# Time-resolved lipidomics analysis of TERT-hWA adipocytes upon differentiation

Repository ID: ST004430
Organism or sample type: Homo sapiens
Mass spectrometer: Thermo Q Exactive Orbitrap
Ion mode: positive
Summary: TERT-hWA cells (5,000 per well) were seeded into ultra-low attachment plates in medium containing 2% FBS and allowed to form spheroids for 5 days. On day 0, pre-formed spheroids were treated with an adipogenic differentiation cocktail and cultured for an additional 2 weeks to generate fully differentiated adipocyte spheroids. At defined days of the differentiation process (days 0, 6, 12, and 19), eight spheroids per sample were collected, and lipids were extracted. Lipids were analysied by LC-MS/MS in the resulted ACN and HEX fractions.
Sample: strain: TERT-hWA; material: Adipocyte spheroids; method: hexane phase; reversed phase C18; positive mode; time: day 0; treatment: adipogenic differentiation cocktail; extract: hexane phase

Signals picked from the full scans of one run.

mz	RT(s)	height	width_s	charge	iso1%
601.4727	17	1.2e4	16	-	-
313.2353	20	1.2e4	13	-	-
511.8194	22	1.1e4	19	-	-
271.1699	22	1.1e4	24	-	-
256.0625	25	1.2e4	19	-	-
500.8250	27	1.2e4	27	-	-
264.8842	30	1.1e4	27	-	-
305.9124	30	1.0e4	19	-	-
394.2593	36	1.7e4	21	-	-
326.2691	38	1.0e4	16	-	-
556.8606	46	2.3e5	11	-	-
692.8353	46	1.8e5	13	-	-
624.8479	46	1.7e5	13	-	-
457.2779	46	1.5e5	11	-	-
281.1749	46	1.4e5	16	-	-
257.2227	46	1.4e5	11	-	-
702.8645	46	1.2e5	19	-	-
342.8691	46	1.2e5	21	-	-
416.2669	46	1.2e5	24	-	-
410.8569	46	1.1e5	13	-	-
379.2496	46	1.0e5	8	-	-
478.8444	46	9.9e4	16	-	-
558.8575	46	9.1e4	16	-	-
770.8522	46	8.0e4	19	-	-
302.1450	46	6.3e4	16	-	-
298.2035	49	2.0e5	8	-	-
383.2047	49	1.8e5	21	-	-
287.2334	49	1.7e5	8	-	-
286.1650	49	1.5e5	16	-	-
474.9407	49	1.1e5	8	-	-
272.9447	49	5.7e4	19	-	-
374.2179	49	5.6e4	27	-	-
408.9198	49	4.7e4	19	-	-
295.1521	52	2.3e5	16	-	-
309.2023	52	2.1e5	16	-	-
416.2863	52	2.0e5	13	-	-
296.2071	52	1.9e5	13	-	-
252.1810	52	1.9e5	13	-	-
282.1550	52	1.6e5	10	-	-
265.1422	52	1.6e5	19	-	-
262.1654	52	1.6e5	16	-	-
316.2123	52	1.6e5	18	-	-
304.2122	52	1.5e5	18	-	-
257.1365	52	1.4e5	13	-	-
278.1966	52	1.3e5	8	-	-
460.3121	52	1.3e5	11	-	-
274.2017	52	1.3e5	35	-	-
288.1809	52	1.3e5	21	-	-
281.1364	52	1.2e5	8	-	-
260.1498	52	1.1e5	24	-	-
253.1437	52	1.1e5	29	-	-
320.2436	52	1.1e5	10	-	-
312.2180	52	9.2e4	21	-	-
276.2175	52	8.0e4	27	-	-
271.1534	52	7.4e4	21	-	-
276.1810	52	7.3e4	29	-	-
336.2385	52	7.1e4	21	-	-
311.1472	52	7.0e4	21	-	-
313.1630	52	6.6e4	19	-	-
318.2278	54	2.1e5	16	-	-
293.1964	54	2.0e5	16	-	-
278.1603	54	1.9e5	10	-	-
310.2229	54	1.7e5	13	-	-
302.1595	54	1.6e5	10	-	-
272.2224	54	1.5e5	24	-	-
350.2544	54	1.4e5	16	-	-
330.1918	54	1.4e5	16	-	-
293.1730	54	1.2e5	19	-	-
348.2749	54	1.1e5	11	-	-
297.1688	54	1.1e5	24	-	-
306.1916	54	7.7e4	35	-	-
374.2542	54	6.9e4	13	-	-
338.2693	54	6.7e4	27	-	-
251.1622	57	2.3e5	11	-	-
337.1988	57	1.4e5	11	-	-
360.2749	57	1.2e5	13	-	-
290.1966	57	1.0e5	37	-	-
274.1650	57	8.0e4	32	-	-
280.2484	57	7.8e4	11	-	-
258.2068	57	7.6e4	29	-	-
292.1759	57	6.1e4	13	-	-
307.1882	57	5.3e4	19	-	-
326.2328	57	4.7e4	53	-	-
360.2009	57	4.0e4	13	-	-
376.0604	59	2.1e5	8	-	-
298.2381	59	1.8e5	11	-	-
332.2434	59	1.5e5	13	-	-
277.1778	59	1.4e5	11	-	-
316.2486	59	1.3e5	24	-	-
294.2281	59	1.1e5	16	-	-
372.2749	59	1.1e5	13	-	-
321.2039	59	1.0e5	11	-	-
344.2434	59	7.7e4	37	-	-
342.2641	59	7.4e4	11	-	-
362.2173	59	7.0e4	45	-	-
270.2068	59	6.8e4	16	-	-
361.2354	59	6.8e4	8	-	-
286.2380	59	6.5e4	80	-	-
335.2213	59	6.1e4	29	-	-
337.2350	59	6.0e4	13	-	-
